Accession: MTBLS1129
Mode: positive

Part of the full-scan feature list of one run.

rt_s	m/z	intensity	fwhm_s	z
16	139.987	4.6e4	2	-
16	295.119	3.8e4	2	1
16	305.148	2.4e4	2	1
16	259.143	1.7e4	2	-
17	203.223	8.2e4	2	1
17	129.139	2.6e4	3	1
17	265.146	1.9e4	1	1
17	112.112	1.6e4	3	1
18	215.224	1.1e5	3	1
18	128.020	1.6e5	2	-
18	110.008	7.7e4	2	1
18	187.057	6.1e4	2	1
18	123.040	4.0e4	2	-
18	95.060	2.0e4	2	1
18	169.046	1.9e4	2	1
18	260.010	1.8e4	2	-
18	130.017	1.8e4	1	-
19	304.897	4.7e4	1	-
19	288.923	4.0e4	2	-
19	236.073	3.6e4	3	1
19	191.077	1.7e4	2	-
20	320.871	3.1e4	2	-
20	440.871	2.1e4	1	-
20	462.866	1.9e5	1	1
20	478.836	1.7e5	1	-
20	242.926	1.6e5	1	-
20	122.924	1.4e5	1	-
20	394.878	1.3e5	1	1
20	446.889	1.0e5	1	-
20	410.850	8.5e4	1	-
20	530.854	8.1e4	1	1
20	546.827	7.7e4	1	-
20	598.838	7.4e4	1	-
20	190.913	7.3e4	1	-
20	378.901	7.3e4	1	1
20	614.815	7.3e4	1	1
20	494.813	6.8e4	1	-
20	750.787	6.5e4	1	1
20	226.952	5.7e4	2	-
20	734.815	5.6e4	1	1
20	666.827	5.5e4	1	1
20	818.776	5.3e4	1	1
20	206.886	5.3e4	1	-
20	766.765	4.9e4	1	1
20	174.938	4.5e4	1	-
20	834.752	4.4e4	1	1
20	514.876	4.4e4	1	-
20	630.789	4.0e4	1	-
20	698.777	3.9e4	1	-
20	582.867	3.8e4	1	-
20	158.965	3.7e4	1	-
20	802.803	3.7e4	1	-
20	886.764	3.6e4	1	1
20	562.799	3.6e4	1	1
20	902.738	3.5e4	1	-
20	480.838	3.1e4	1	-
20	326.889	3.0e4	1	-
20	650.854	2.6e4	2	-
20	276.872	2.6e4	1	-
20	718.841	2.5e4	1	-
20	342.862	2.5e4	1	-
20	430.917	2.4e4	2	-
20	260.899	2.4e4	1	-
20	850.725	2.4e4	1	-
20	970.726	2.3e4	1	-
20	870.789	2.3e4	1	-
20	954.752	2.1e4	1	1
20	918.713	2.1e4	1	-
20	106.950	2.0e4	1	-
20	782.737	2.0e4	1	-
20	362.929	1.7e4	2	-
20	986.699	1.6e4	1	-
20	496.811	1.6e4	2	-
20	412.850	1.6e4	1	-
20	258.900	1.7e5	2	-
20	426.824	2.6e4	2	-
20	290.849	1.7e4	1	-
21	223.947	1.6e4	1	-
21	296.069	2.5e5	1	1
21	172.094	3.1e4	1	-
21	222.028	2.5e4	2	-
21	191.041	2.1e4	1	-
21	201.933	2.0e4	1	-
21	180.904	1.7e4	2	-
21	196.877	1.6e4	2	-
21	203.054	1.0e6	2	1
21	104.108	6.1e5	2	1
21	150.114	2.4e5	2	1
21	175.119	6.9e4	2	1
21	206.056	4.1e4	2	-
21	132.102	3.1e4	1	-
21	169.985	2.3e4	1	-
22	184.074	3.2e5	1	1
22	130.050	1.1e5	2	1
22	283.020	1.7e4	2	-
22	259.114	1.6e4	1	-
22	162.113	8.3e5	2	1
22	148.060	3.5e4	2	1
22	365.107	3.0e4	2	-
22	241.029	1.8e4	2	-
22	257.003	1.6e4	2	-
22	98.985	2.0e5	2	-
22	118.086	1.4e5	2	1
23	132.079	2.5e6	2	1
23	90.055	1.3e5	2	1
23	227.223	5.0e4	2	-
23	527.159	3.6e4	2	1
23	132.345	3.6e4	1	-
23	114.066	2.3e4	2	-
23	146.117	2.1e4	2	-
23	136.047	1.6e4	2	-
23	427.095	2.1e4	2	1
23	689.215	1.7e4	2	1
24	160.134	1.3e5	1	1
24	374.204	3.9e4	2	1
24	192.159	5.1e4	2	1
25	204.125	1.5e6	2	1
25	204.380	3.1e4	2	-
25	134.117	2.2e4	2	1
25	177.957	9.5e4	7	1
25	136.932	2.0e4	7	-
25	265.023	2.7e4	8	1
26	236.073	1.6e4	7	-
27	150.112	3.6e4	7	-
27	195.968	2.3e4	10	-
31	84.960	7.8e5	1	-
31	214.919	7.5e5	1	-
31	186.924	1.5e5	1	-
31	298.044	7.8e4	1	-
31	232.929	7.8e4	2	-
31	316.055	2.7e4	1	-
31	273.955	2.2e4	3	-
31	88.953	1.9e4	2	-
32	160.133	2.2e4	2	1
32	191.048	2.1e4	2	-
33	192.159	3.5e4	2	1
33	219.017	7.9e4	2	-
33	188.023	4.9e4	3	1
33	346.997	2.6e4	3	-
33	159.014	2.0e4	2	-
33	237.027	1.8e4	2	-
33	203.047	1.6e4	2	-
34	174.992	1.1e5	3	1
34	169.035	5.8e4	2	-
34	113.963	2.2e4	306	1
34	170.012	1.8e4	3	1
34	374.203	3.9e4	2	1
34	204.123	1.2e6	3	1
34	204.380	2.5e4	2	-
35	123.056	1.5e5	2	1
35	133.031	1.8e4	3	-
36	137.047	9.7e5	2	1
36	159.027	1.0e5	3	-
36	220.999	5.1e4	2	1
42	141.958	2.0e4	118	-
43	236.070	1.7e4	12	-
46	236.070	1.6e4	2	-
46	202.180	3.8e5	5	1
51	329.028	3.1e4	5	1
51	267.059	5.3e4	3	1
53	136.076	3.2e4	4	-
53	165.054	2.7e4	4	1
53	182.081	2.5e4	4	1
53	123.042	1.9e4	5	1
61	214.919	8.6e5	1	1
61	84.960	8.5e5	1	-
61	474.837	1.9e5	2	-
61	344.878	1.5e5	2	-
61	232.929	9.3e4	1	-
61	298.044	9.0e4	1	-
61	279.095	6.2e4	1	1
61	316.055	3.2e4	1	1
61	88.953	2.3e4	1	-
64	318.067	1.9e4	4	2
64	307.084	4.6e5	4	2
64	326.057	1.6e5	4	2
64	613.158	1.3e5	4	1
64	345.030	5.9e4	4	2
64	308.084	4.9e4	4	2
64	484.116	3.9e4	4	1
64	651.106	3.1e4	4	1
64	337.041	1.8e4	4	2
71	214.090	6.6e4	210	-
71	110.008	1.7e4	96	-
76	290.086	4.5e4	6	1
76	268.103	4.4e5	5	1
76	136.062	1.2e5	5	1
81	158.027	2.2e4	60	-
84	236.070	2.7e4	38	-
90	152.056	7.3e4	5	1
90	574.162	1.6e4	5	1
90	353.040	7.8e4	6	1
90	220.999	5.1e4	6	-
90	621.121	1.7e4	3	1
91	137.047	1.2e6	6	1
91	559.150	9.3e5	5	1
91	291.070	6.1e5	8	1
91	307.045	1.3e5	9	-
91	559.392	4.7e4	4	1
91	159.027	2.0e4	8	-
91	371.051	2.0e4	6	1
91	412.077	2.3e4	6	1
91	429.067	1.6e4	7	1
91	84.960	8.4e5	1	-
91	214.919	8.3e5	1	-
91	344.878	1.5e5	1	-
91	232.929	8.4e4	1	-
91	298.044	8.3e4	1	1
91	316.055	3.1e4	1	-
91	88.953	2.0e4	1	-
101	173.078	3.4e4	5	1
102	236.070	2.2e4	17	-
103	143.997	2.0e5	30	1
103	273.955	3.1e4	116	-
103	203.034	2.5e4	89	-
104	128.019	3.1e4	132	-
104	187.055	1.6e4	108	1
106	134.116	2.3e4	8	1
111	246.206	2.4e4	2	-
111	160.987	1.8e4	196	-
115	120.082	5.7e5	2	1
115	250.038	1.8e4	2	-
115	166.086	1.1e5	2	-
115	103.054	5.6e4	2	1
115	246.206	3.1e4	2	-
120	242.148	1.8e4	2	-
121	214.919	7.8e5	1	1
121	84.960	7.4e5	1	-
121	474.837	1.7e5	2	-
121	186.924	1.6e5	1	-
121	344.878	1.3e5	1	-
121	232.929	8.6e4	1	-
121	298.044	6.4e4	1	1
121	279.094	4.3e4	1	1
121	316.054	2.4e4	1	-
121	88.954	2.0e4	2	-
121	257.979	1.6e4	8	-
122	185.022	1.7e4	106	-
123	298.115	1.7e5	2	1
123	268.103	1.3e5	2	1
123	136.062	6.3e4	2	1
123	320.096	3.8e4	2	1
123	290.086	2.8e4	2	1
126	425.251	5.3e4	2	1
126	510.254	1.8e4	2	2
127	217.104	3.9e5	2	-
128	230.141	1.3e5	2	1
129	409.145	1.6e4	2	2
130	332.090	4.1e4	2	1
134	232.157	2.0e5	2	1
134	365.212	9.1e4	2	2
135	302.195	8.8e4	2	1
137	470.229	1.8e4	2	3
138	261.130	1.0e5	2	1
138	298.097	3.6e4	5	1
138	345.151	2.0e4	2	-
138	360.019	1.8e4	5	1
140	243.184	3.1e4	2	-
140	485.359	3.0e4	2	1
141	188.071	6.7e4	2	1
141	178.135	2.6e4	2	1
143	577.260	4.2e4	2	1
143	217.098	2.3e4	2	-
144	139.018	1.6e4	140	-
146	305.158	6.0e4	2	1
146	283.175	2.1e4	2	1
150	229.096	1.6e4	2	-
150	460.276	2.2e4	2	1
151	214.919	8.7e5	1	1
151	84.960	7.9e5	1	-
151	474.837	1.9e5	1	-
151	344.878	1.5e5	1	1
151	232.929	9.0e4	1	-
151	316.054	2.1e4	1	1
151	88.953	2.1e4	2	-
152	585.372	1.7e4	2	-
152	510.582	9.1e4	2	3
152	765.371	1.6e4	2	2
153	130.159	4.4e4	2	1
154	349.184	5.6e4	2	1
154	327.200	2.7e4	2	1
154	344.227	2.3e4	2	1
157	709.935	3.5e4	2	1
157	710.078	3.3e4	2	-
157	828.089	3.1e4	2	1
157	709.790	2.5e4	2	1
157	710.221	2.5e4	2	-
157	827.921	2.2e4	2	3
157	828.425	1.9e4	2	-
157	710.365	1.6e4	2	-
157	316.212	1.9e5	2	1
160	606.319	4.1e4	2	2
160	393.208	4.0e4	2	1
160	388.253	4.0e4	2	1
160	404.548	3.7e4	2	3
160	417.198	1.8e4	2	3
160	628.299	1.6e4	2	2
162	215.125	2.3e4	4	-
162	738.042	1.8e4	2	3
162	554.035	4.1e4	2	1
162	553.786	3.5e4	2	2
163	147.091	1.7e4	4	1
165	432.278	4.6e4	2	1
165	437.235	3.5e4	2	1
166	599.389	1.9e4	2	1
167	307.041	2.3e5	3	1
167	325.053	1.6e5	3	1
167	266.017	4.7e4	3	1
167	302.037	3.0e4	3	1
167	343.063	2.9e4	3	1
167	309.074	2.3e4	3	1
167	395.972	1.8e4	3	-
167	284.026	8.8e4	3	1
167	248.223	4.7e4	2	1
170	476.305	3.9e4	2	1
170	481.261	2.2e4	2	1
171	538.333	5.6e4	2	1
171	513.609	1.7e4	2	3
173	622.813	3.2e4	2	2
173	623.063	4.0e4	2	2
174	325.053	4.9e4	3	1
174	307.041	7.1e4	3	1
174	284.026	2.7e4	3	-
174	520.332	2.8e4	2	1
178	564.358	2.0e4	2	1
180	459.228	3.5e4	3	2
180	459.481	3.5e4	3	-
180	611.968	2.0e4	3	3
180	265.223	3.8e4	2	2
181	214.919	8.4e5	1	1
181	84.960	7.7e5	1	-
181	474.837	1.9e5	2	-
181	186.924	1.6e5	1	-
181	344.878	1.5e5	1	-
181	232.929	9.5e4	1	-
181	298.043	4.6e4	1	-
187	243.206	3.7e4	3	1
188	470.761	4.9e4	2	2
189	273.166	2.7e4	3	1
189	229.142	3.2e4	5	1
190	239.088	5.7e4	3	1
190	260.185	2.5e4	2	1
191	182.190	5.0e4	2	1
192	249.094	5.2e4	2	1
193	286.227	3.3e4	3	2
193	430.242	2.7e4	2	1
196	259.203	1.8e4	3	1
199	602.851	2.1e4	2	2
200	185.114	2.0e4	2	-
201	576.375	2.6e5	3	1
201	598.356	1.7e4	3	1
201	279.106	9.1e4	2	1
201	750.462	2.4e4	3	1
202	240.150	2.1e4	2	-
209	329.186	4.8e4	2	1
209	311.175	1.7e4	2	1
209	304.247	1.7e4	2	1
210	309.116	6.4e4	2	1
211	214.919	8.3e5	1	1
211	84.960	7.3e5	1	-
211	474.837	1.8e5	3	-
211	186.924	1.6e5	1	-
211	344.878	1.5e5	1	-
211	232.929	9.2e4	1	-
211	298.044	4.3e4	1	-
211	88.953	1.9e4	2	-
211	167.013	2.7e4	116	-
212	125.987	2.1e5	114	-
212	255.945	2.9e4	73	-
214	218.212	7.9e4	2	1
217	97.992	5.3e4	268	-
217	233.080	3.1e5	2	1
217	149.059	2.0e4	2	1
217	217.104	1.8e4	3	-
219	339.125	3.0e4	2	1
221	558.362	2.6e5	2	1
221	580.346	1.4e5	2	1
221	540.353	6.2e4	2	1
221	522.341	3.0e4	2	1
226	326.085	1.7e4	2	1
232	167.085	2.9e4	1	-
232	734.466	9.0e5	3	1
232	756.450	2.1e5	2	1
232	576.375	2.0e5	3	1
232	558.362	5.4e4	2	1
232	734.744	4.2e4	2	1
232	716.456	3.7e4	3	1
235	758.568	1.8e4	22	1
236	760.582	2.0e4	23	1
241	724.424	5.5e4	2	1
241	558.362	5.3e4	2	1
241	214.919	8.2e5	1	1
241	84.960	7.4e5	1	-
241	186.924	1.6e5	3	-
241	232.929	8.9e4	1	-
241	298.044	3.6e4	2	-
244	629.398	1.6e4	2	-
245	638.205	1.6e4	2	-
246	724.424	1.8e4	2	1
250	738.442	6.4e5	2	1
